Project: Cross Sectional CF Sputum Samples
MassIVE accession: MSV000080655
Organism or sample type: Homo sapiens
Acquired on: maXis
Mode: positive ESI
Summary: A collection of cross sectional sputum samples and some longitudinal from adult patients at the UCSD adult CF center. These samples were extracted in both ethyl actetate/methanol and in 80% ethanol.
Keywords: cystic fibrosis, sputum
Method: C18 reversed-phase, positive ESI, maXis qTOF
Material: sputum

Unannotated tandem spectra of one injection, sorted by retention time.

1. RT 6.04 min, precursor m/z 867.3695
Major [15-100%]: m/z 453.1665; 454.1683
Minor [0-15%]: m/z 437.1949; 455.1708

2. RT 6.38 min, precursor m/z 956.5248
Major [15-100%]: m/z 542.3212; 543.3232
Minor [0-15%]: m/z 337.2747; 478.2892; 483.2497; 484.2491; 485.2488; 544.3263

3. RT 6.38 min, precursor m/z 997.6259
Major [15-100%]: m/z 184.0736; 520.3378; 521.3424; 542.3210
Minor [0-15%]: m/z 104.0579; 104.1086; 139.1090; 167.0492; 170.9254; 185.0772; 186.0771; 188.0611; 333.0864; 337.2718; 338.1448; 339.2742; 368.0091; 480.3457; 483.2402; 484.2573; 500.2800; 502.2964; 503.3321; 516.3086; 517.2767; 522.3365; 524.2772; 543.3073

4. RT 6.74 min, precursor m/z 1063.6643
Major [15-100%]: m/z 104.1065; 339.2844; 496.3371; 518.3223; 519.3275; 534.2957; 546.3417; 568.3341; 569.3373; 1063.6699
Minor [0-15%]: m/z 184.0728; 191.9793; 217.0908; 298.1611; 312.1897; 325.1127; 459.2535; 481.3039; 496.2282; 496.4319; 510.3536; 520.3287; 524.3451; 527.3765; 544.3322; 561.8075; 570.3463; 570.4033

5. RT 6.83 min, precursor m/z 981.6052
Major [15-100%]: m/z 184.0726; 485.2603; 496.3370; 502.2885; 503.2920; 544.3361; 545.3410
Minor [0-15%]: m/z 185.0746; 210.8745; 339.2977; 400.0674; 419.3273; 445.2790; 459.2489; 461.5471; 461.8033; 481.3238; 482.3565; 486.2673; 497.3470; 518.3157; 522.3577; 544.4141; 546.2759; 546.3505; 613.1049; 618.3484; 635.6352

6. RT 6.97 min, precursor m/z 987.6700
Major [15-100%]: m/z 522.3549; 523.3569
Minor [0-15%]: m/z 101.0784; 104.1066; 184.0734; 343.2339; 366.1380; 439.3020; 443.2541; 464.3152; 466.3177; 480.3136; 480.3473; 481.3527; 482.3552; 502.2963; 502.3265; 504.3394; 506.3531; 524.3575; 544.3383; 545.4383; 553.3002; 602.3087

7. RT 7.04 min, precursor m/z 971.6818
Major [15-100%]: m/z 104.1069; 464.3122; 508.3766; 509.3776
Minor [0-15%]: m/z 365.3027; 465.3145; 504.3548; 506.3661; 507.2754; 508.2763; 510.2857; 510.3617; 511.3540; 530.3531

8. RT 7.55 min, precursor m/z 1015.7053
Major [15-100%]: m/z 550.3860; 551.3874; 552.3920
Minor [0-15%]: m/z 104.1059; 202.8069; 377.6976; 383.2462; 425.2300; 445.2722; 466.3124; 487.2633; 488.3112; 489.2993; 510.2899; 532.2646; 532.3734; 546.3581; 547.3011; 547.3568; 547.4741; 548.3026; 561.5215; 572.3766; 638.2589; 663.3758; 715.5355; 746.2599; 792.5650

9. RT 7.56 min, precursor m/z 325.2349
Major [15-100%]: m/z 124.8882; 132.1668; 145.0733; 165.0694; 174.9830; 184.2018; 185.0856; 185.2101; 186.2214; 187.2174; 188.1215; 190.1254; 293.2113; 294.2142; 309.2754
Minor [0-15%]: m/z 283.3005

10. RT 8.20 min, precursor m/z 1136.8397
Major [15-100%]: m/z 404.2931; 756.5505; 757.5502; 780.5443
Minor [0-15%]: m/z 135.0041; 146.9876; 215.1421; 373.9248; 402.9831; 403.2921; 405.2849; 438.2363; 608.4081; 684.8250; 685.1584; 753.5790; 755.2305; 755.5115; 758.5519; 760.3416; 766.5785; 767.5760; 782.5635; 784.5959; 788.5482; 792.5917; 1003.9971; 1087.5244

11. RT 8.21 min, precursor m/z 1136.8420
Major [15-100%]: m/z 756.5477; 757.5567
Minor [0-15%]: m/z 120.0813; 146.9840; 184.0741; 374.7557; 374.8634; 403.2759; 404.2921; 500.3208; 630.6182; 688.7375; 725.5549; 740.3525; 745.5813; 746.5641; 753.5853; 758.5542; 759.5527; 759.7279; 761.4055; 766.5648; 767.5701; 768.5663; 782.5792; 784.5621; 841.5361; 842.6091

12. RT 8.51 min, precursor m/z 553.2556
Major [15-100%]: m/z 553.2545
Minor [0-15%]: m/z 83.0472; 85.0298; 102.0581; 110.0280; 117.0725; 119.0847; 120.0881; 129.0566; 131.0970; 142.0791; 188.0723; 196.0696; 202.1591; 217.0884; 225.0208; 256.1335; 258.1130; 279.0868; 292.0833; 299.0619; 335.1835; 339.2903; 377.2265; 419.1860; 420.1975; 420.2283; 434.8556
